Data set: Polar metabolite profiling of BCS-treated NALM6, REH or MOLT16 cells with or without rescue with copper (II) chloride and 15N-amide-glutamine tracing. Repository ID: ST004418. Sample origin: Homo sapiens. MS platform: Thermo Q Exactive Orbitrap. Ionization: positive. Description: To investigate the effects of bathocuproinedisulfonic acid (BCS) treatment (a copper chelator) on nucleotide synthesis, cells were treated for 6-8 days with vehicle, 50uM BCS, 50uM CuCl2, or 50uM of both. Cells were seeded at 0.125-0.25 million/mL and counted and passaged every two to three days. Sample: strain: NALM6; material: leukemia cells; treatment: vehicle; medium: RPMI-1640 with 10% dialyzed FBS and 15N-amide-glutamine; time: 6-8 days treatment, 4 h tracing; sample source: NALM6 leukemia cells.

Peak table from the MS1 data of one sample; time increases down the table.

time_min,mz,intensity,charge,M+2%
10.43,386.091,3.5e5,-,-
10.43,164.056,3.4e5,-,-
10.43,260.075,3.3e5,-,-
10.43,451.049,3.2e5,-,-
10.43,73.076,3.1e5,-,-
10.43,100.112,3.1e5,-,-
10.43,247.092,3.0e5,-,-
10.43,213.048,2.9e5,-,-
10.43,76.039,2.8e5,-,-
10.43,185.092,2.7e5,-,-
10.43,291.081,2.7e5,-,-
10.43,74.060,2.7e5,-,-
10.43,338.118,2.7e5,-,-
10.43,137.082,2.6e5,-,-
10.43,97.076,2.6e5,-,-
10.43,445.097,2.6e5,-,-
10.43,81.045,2.5e5,-,-
10.43,532.115,2.5e5,-,-
10.43,170.058,2.4e5,-,-
10.43,110.071,2.3e5,-,-
10.43,235.092,2.3e5,-,-
10.43,86.060,2.2e5,-,-
10.43,111.092,2.0e5,-,-
10.43,225.071,1.9e5,-,-
10.43,209.077,1.9e5,-,-
10.43,217.082,1.9e5,-,-
10.43,153.077,1.9e5,-,-
10.43,132.029,1.9e5,-,-
10.43,113.071,1.8e5,-,-
10.43,99.055,1.8e5,-,-
10.43,87.055,1.8e5,-,-
10.43,368.080,1.8e5,-,-
10.43,114.066,1.8e5,-,-
10.43,385.059,1.8e5,-,-
10.43,126.022,1.7e5,-,-
10.43,420.097,1.7e5,-,-
10.43,111.055,1.7e5,-,-
10.43,85.028,1.7e5,-,-
10.43,219.097,1.5e5,-,-
10.43,255.008,1.5e5,-,-
10.43,234.060,1.4e5,-,-
10.43,139.055,1.4e5,-,-
10.43,100.039,1.3e5,-,-
10.43,462.054,1.3e5,-,-
10.43,126.066,1.3e5,-,-
10.43,383.092,1.3e5,-,-
10.43,115.123,1.2e5,-,-
10.43,114.055,1.2e5,-,-
10.43,201.087,1.1e5,-,-
10.43,75.055,1.1e5,-,-
10.43,155.093,1.1e5,-,-
10.43,216.086,9.5e4,-,-
10.43,103.087,9.5e4,-,-
10.43,117.066,9.3e4,-,-
10.43,136.087,9.0e4,-,-
10.43,189.054,8.7e4,-,-
10.43,154.098,8.4e4,-,-
10.43,351.046,8.0e4,-,-
10.43,450.052,7.9e4,-,-
10.43,127.087,7.7e4,-,-
10.43,400.087,7.2e4,-,-
10.43,255.043,6.6e4,-,-
10.43,309.064,6.2e4,-,-
10.46,226.056,4.3e5,-,-
10.46,248.076,2.3e5,-,-
10.46,290.086,1.9e5,-,-
10.46,390.063,1.5e5,-,-
10.46,129.066,1.2e5,-,-
10.46,224.055,8.7e4,-,-
10.46,169.977,8.4e4,-,-
10.46,143.034,7.3e4,-,-
10.46,423.016,6.7e4,-,-
10.46,139.040,6.1e4,-,-
10.46,188.092,6.0e4,-,-
10.48,168.029,4.0e5,-,-
10.48,350.070,3.2e5,-,-
10.48,158.045,2.3e5,-,-
10.48,186.040,1.5e5,-,-
10.48,363.053,1.5e5,-,-
10.48,141.018,1.4e5,-,-
10.48,262.102,1.3e5,-,-
10.48,140.034,1.1e5,-,-
10.48,273.071,1.1e5,-,-
10.48,353.106,9.2e4,-,-
10.48,247.055,9.1e4,-,-
10.48,169.013,8.5e4,-,-
10.48,244.044,7.5e4,-,-
10.51,288.070,2.3e5,-,-
10.51,184.084,2.0e5,-,-
10.51,444.078,1.7e5,-,-
10.51,449.033,1.1e5,-,-
10.51,426.068,8.3e4,-,-
10.56,277.102,6.8e5,-,-
10.56,164.103,6.5e5,-,-
10.56,232.081,6.5e5,-,-
10.56,295.112,6.3e5,-,-
10.56,257.076,5.2e5,-,-
10.56,319.076,4.9e5,-,-
10.56,339.102,4.7e5,-,-
10.56,366.064,4.6e5,-,-
10.56,303.081,4.0e5,-,-
10.56,249.107,3.9e5,-,-
10.56,213.087,2.9e5,-,-
10.56,364.097,1.9e5,-,-
10.56,323.079,1.2e5,-,-
10.56,344.057,1.0e5,-,-
10.56,285.071,9.9e4,-,-
10.56,415.097,9.6e4,-,-
10.56,387.064,7.7e4,-,-
10.56,203.103,7.0e4,-,-
10.56,405.112,6.5e4,-,-
10.58,314.107,4.5e5,-,-
10.58,337.086,3.2e5,-,-
10.58,359.068,6.8e4,-,-
10.58,375.088,6.7e4,-,-
10.58,201.051,6.4e4,-,-
10.58,414.075,6.4e4,-,-
10.61,209.003,1.5e5,-,-
10.61,461.014,7.9e4,-,-
10.66,99.079,1.6e5,-,-
10.66,166.109,1.1e5,-,-
10.66,153.077,1.1e5,-,-
10.66,202.109,6.4e4,-,-
10.66,95.060,6.2e4,-,-
10.68,179.093,2.8e5,-,-
10.68,335.072,2.2e5,1,-
10.68,196.120,2.2e5,-,-
10.68,178.109,1.7e5,-,-
10.68,248.087,9.1e4,-,-
10.68,333.104,6.7e4,-,-
10.71,357.054,6.1e4,-,-
10.73,347.057,1.1e5,-,-
10.76,390.102,7.8e4,-,-
10.76,317.046,6.5e4,-,-
10.79,230.027,3.9e5,-,-
10.79,306.081,2.0e5,-,-
10.79,264.070,1.9e5,-,-
10.79,232.042,1.8e5,-,-
10.79,295.076,1.7e5,-,-
10.79,223.075,1.5e5,-,-
10.79,203.053,1.3e5,-,-
10.79,214.032,7.9e4,-,-
10.79,150.998,7.6e4,-,-
10.79,164.085,7.0e4,-,-
10.79,234.076,6.7e4,-,-
10.84,164.103,2.5e5,-,-
10.89,369.052,1.6e5,-,-
10.89,360.054,9.4e4,-,-
10.89,322.112,9.3e4,-,-
10.94,277.102,5.1e5,-,-
10.94,319.076,5.0e5,-,-
10.94,232.081,4.8e5,-,-
10.94,489.085,4.7e5,1,-
10.94,257.076,4.2e5,-,-
10.94,347.070,4.0e5,-,-
10.94,249.108,3.6e5,-,-
10.94,392.101,3.1e5,-,-
10.94,303.081,3.1e5,-,-
10.94,213.087,3.0e5,-,-
10.94,205.082,2.8e5,-,-
10.94,236.076,2.8e5,-,-
10.94,484.129,2.6e5,-,-
10.94,277.054,2.3e5,-,-
10.94,295.112,2.2e5,-,-
10.94,598.000,2.2e5,-,-
10.94,239.066,2.2e5,-,-
10.94,364.097,2.0e5,-,-
10.94,299.036,1.7e5,-,-
10.94,179.093,1.6e5,-,-
10.94,342.041,1.3e5,-,-
10.94,273.036,1.3e5,-,-
10.94,459.074,1.2e5,-,-
10.94,346.075,1.2e5,-,-
10.94,377.081,1.2e5,-,-
10.94,161.056,9.8e4,-,-
10.94,345.041,9.5e4,-,-
10.94,157.080,9.5e4,-,-
10.94,289.066,9.2e4,-,-
10.94,262.074,9.1e4,-,-
10.94,424.108,9.0e4,-,-
10.94,472.129,8.8e4,-,-
10.94,279.081,8.8e4,-,-
10.94,371.128,8.6e4,-,-
10.94,360.139,8.5e4,-,-
10.94,175.090,8.2e4,-,-
10.94,467.101,7.2e4,-,-
10.94,187.072,6.9e4,-,-
10.94,329.060,6.7e4,-,-
10.94,276.154,6.6e4,-,-
10.94,135.102,6.4e4,-,-
10.96,125.090,4.1e5,-,-
11.01,363.054,3.0e5,-,-
11.01,181.009,1.8e5,-,-
11.01,393.102,1.3e5,-,-
11.01,282.081,1.3e5,-,-
11.01,385.036,1.2e5,-,-
11.01,349.058,9.3e4,-,-
11.01,410.121,8.3e4,-,-
11.01,482.997,8.1e4,-,-
11.01,313.065,7.6e4,-,-
11.04,138.056,5.8e5,-,-
11.04,243.060,7.1e4,-,-
11.06,113.071,2.3e5,-,-
11.06,112.087,2.0e5,-,-
11.09,232.081,6.7e5,-,-
11.09,296.096,6.5e5,-,-
11.09,257.076,5.5e5,-,-
11.09,319.076,5.4e5,-,-
11.09,505.070,5.4e5,-,-
11.09,247.092,5.3e5,-,-
11.09,303.081,5.3e5,-,-
11.09,275.087,4.9e5,-,-
11.09,260.075,4.3e5,-,-
11.09,324.091,4.1e5,-,-
11.09,185.092,4.0e5,-,-
11.09,203.067,3.4e5,-,-
11.09,213.087,3.4e5,-,-
11.09,239.066,2.8e5,-,-
11.09,289.054,2.3e5,-,-
11.09,214.071,2.2e5,-,-
11.09,195.077,2.2e5,-,-
11.09,184.082,2.1e5,-,-
11.09,233.076,2.0e5,-,-
11.09,185.056,1.5e5,-,-
11.09,364.097,1.3e5,-,-
11.09,227.183,1.2e5,-,-
11.09,149.077,1.2e5,-,-
11.09,457.303,1.1e5,-,-
11.09,408.112,1.1e5,-,-
11.09,218.066,9.8e4,-,-
11.09,451.118,9.2e4,-,-
11.09,198.186,9.1e4,-,-
11.09,143.082,9.1e4,-,-
11.09,589.043,8.6e4,-,-
11.09,444.078,7.2e4,-,-
11.09,722.506,7.1e4,-,-
11.09,421.108,6.9e4,-,-
11.09,342.101,6.9e4,-,-
11.09,159.158,6.5e4,-,-
11.11,405.008,6.8e5,-,-
11.11,348.055,6.6e5,-,-
11.11,366.101,4.7e5,-,-
11.11,304.065,4.3e5,1,-
11.11,584.088,3.9e5,-,-
11.11,591.003,3.3e5,1,-
11.11,589.009,3.2e5,-,-
11.11,574.990,2.4e5,-,-
11.11,275.039,2.1e5,-,-
11.11,561.920,2.0e5,1,86
11.11,180.051,2.0e5,-,-
11.11,746.095,1.7e5,-,-
11.11,568.058,1.5e5,-,-
11.11,274.055,1.5e5,-,-
11.11,604.943,1.4e5,-,-
11.11,602.949,1.1e5,-,-
11.11,286.055,9.5e4,-,-
11.11,341.089,8.6e4,-,-
11.11,164.128,7.3e4,-,-
11.11,734.059,7.1e4,-,-
11.14,104.107,5.3e5,-,-
11.16,101.071,6.8e5,-,-
11.16,83.060,5.0e5,-,-
11.16,81.045,1.8e5,-,-
11.16,196.120,1.0e5,-,-
11.21,627.946,1.9e5,-,-
11.21,565.916,8.0e4,-,-
11.21,259.055,6.2e4,-,-
11.24,191.067,5.8e5,-,-
11.24,269.099,5.1e5,-,-
11.24,423.032,4.9e5,-,-
11.24,280.135,3.9e5,1,-
11.24,573.993,3.7e5,-,-
11.24,512.001,3.4e5,-,-
11.24,167.082,3.0e5,-,-
11.24,146.045,2.2e5,-,-
11.24,333.093,2.2e5,-,-
11.24,437.091,2.1e5,-,-
11.24,422.035,2.0e5,-,-
11.24,291.081,1.9e5,-,-
11.24,629.940,1.9e5,-,-
11.24,139.018,1.8e5,-,-
11.24,590.040,1.7e5,-,-
11.24,261.060,1.7e5,-,-
11.24,759.969,1.5e5,-,-
11.24,397.163,1.5e5,-,-
11.24,97.029,1.4e5,-,-
11.24,721.503,1.4e5,-,-
11.24,252.071,1.3e5,-,-
11.24,268.065,1.2e5,-,-
11.24,548.995,1.2e5,-,-
11.24,753.964,1.2e5,-,-
11.24,755.959,1.2e5,-,-
11.24,194.118,1.1e5,-,-
11.24,569.962,1.1e5,-,-
11.24,138.092,1.1e5,-,-
11.24,547.001,1.0e5,-,-
11.24,97.027,9.9e4,-,-
11.24,377.165,9.7e4,-,-
11.24,222.061,9.7e4,-,-
11.24,590.009,9.6e4,-,-
11.24,137.071,9.5e4,-,-
11.24,436.107,9.5e4,-,-
11.24,279.070,9.3e4,-,-
11.24,178.123,9.3e4,-,-
11.24,256.263,8.8e4,-,-
11.24,553.945,8.7e4,-,-
11.24,427.987,8.7e4,-,-
11.24,551.954,8.7e4,-,-
11.24,142.050,8.7e4,-,-
11.24,367.055,8.3e4,-,-
11.24,475.095,8.3e4,-,-
11.24,476.101,8.0e4,-,-
11.24,335.059,7.3e4,-,-
11.24,200.056,6.5e4,-,-
11.24,527.024,6.0e4,-,-
11.26,147.077,6.7e5,-,-
11.26,120.066,5.9e5,-,-
11.26,122.097,5.8e5,-,-
11.26,158.154,5.7e5,-,-
11.26,244.190,5.6e5,-,-
11.26,171.113,5.5e5,-,-
11.26,321.091,5.4e5,-,-
11.26,228.195,5.2e5,1,-
11.26,84.044,4.6e5,-,-
11.26,132.077,4.5e5,-,-
11.26,104.071,3.8e5,-,-
11.26,232.081,3.5e5,-,-
11.26,296.130,3.2e5,1,-
11.26,420.331,3.1e5,-,-
11.26,133.061,3.1e5,-,-
11.26,275.086,3.1e5,-,-
11.26,185.092,2.6e5,-,-
11.26,144.982,2.5e5,-,-
11.26,505.070,2.5e5,-,-
11.26,195.123,2.4e5,-,-
11.26,239.139,2.3e5,-,-
11.26,239.148,2.1e5,-,-
11.26,213.087,2.1e5,-,-
11.26,333.084,1.9e5,-,-
11.26,128.034,1.9e5,-,-
11.26,125.000,1.9e5,-,-
11.26,90.055,1.7e5,-,-
11.26,173.201,1.6e5,-,-
11.26,111.055,1.6e5,-,-
11.26,158.045,1.4e5,-,-
11.26,242.065,1.4e5,-,-
11.26,285.093,1.3e5,-,-
11.26,233.076,1.2e5,-,-
11.26,184.067,1.2e5,-,-
11.26,444.378,1.2e5,-,-
11.26,288.070,1.2e5,-,-
11.26,303.046,1.1e5,-,-
11.26,106.050,1.1e5,-,-
11.26,287.038,1.1e5,-,-
11.26,305.049,1.1e5,-,-
11.26,170.118,1.1e5,-,-
11.26,349.086,1.0e5,-,-
11.26,281.098,9.9e4,-,-
11.26,173.056,9.1e4,-,-
11.26,461.358,9.0e4,-,-
11.26,128.144,8.5e4,-,-
11.26,128.071,8.4e4,-,-
11.26,202.181,8.3e4,-,-
11.26,198.149,7.9e4,-,-
11.26,160.133,7.9e4,-,-
11.26,157.061,7.5e4,-,-
11.26,132.102,7.5e4,-,-
11.26,163.072,7.1e4,-,-
11.26,180.045,7.0e4,-,-
11.26,219.057,6.6e4,-,-
11.26,367.096,6.4e4,-,-
11.26,93.021,6.1e4,-,-
11.29,320.060,2.6e5,-,-
11.29,280.065,2.5e5,-,-
11.29,438.123,1.8e5,-,-
11.29,137.059,1.6e5,-,-
11.29,567.968,1.3e5,-,-
11.29,760.579,1.2e5,-,-
11.29,194.085,1.2e5,-,-
11.29,348.091,1.2e5,-,-
11.29,146.981,1.0e5,-,-
11.29,164.056,7.4e4,-,-
11.29,254.086,6.7e4,-,-
11.29,364.065,6.4e4,-,-
11.31,442.062,6.2e5,-,-
11.31,251.087,3.1e5,-,-
11.31,308.097,2.5e5,-,-
11.31,761.964,1.7e5,-,-
11.31,335.071,1.6e5,-,-
11.31,381.081,8.0e4,-,-
11.31,459.073,7.2e4,-,-
11.31,168.029,6.8e4,-,-
11.31,342.041,6.4e4,-,-
11.31,118.050,6.2e4,-,-
11.33,178.048,6.1e5,-,-
11.33,348.069,3.5e5,-,-
11.33,382.077,2.5e5,-,-
11.33,221.077,1.4e5,-,-
11.33,370.096,1.0e5,-,-
11.33,409.107,9.7e4,-,-
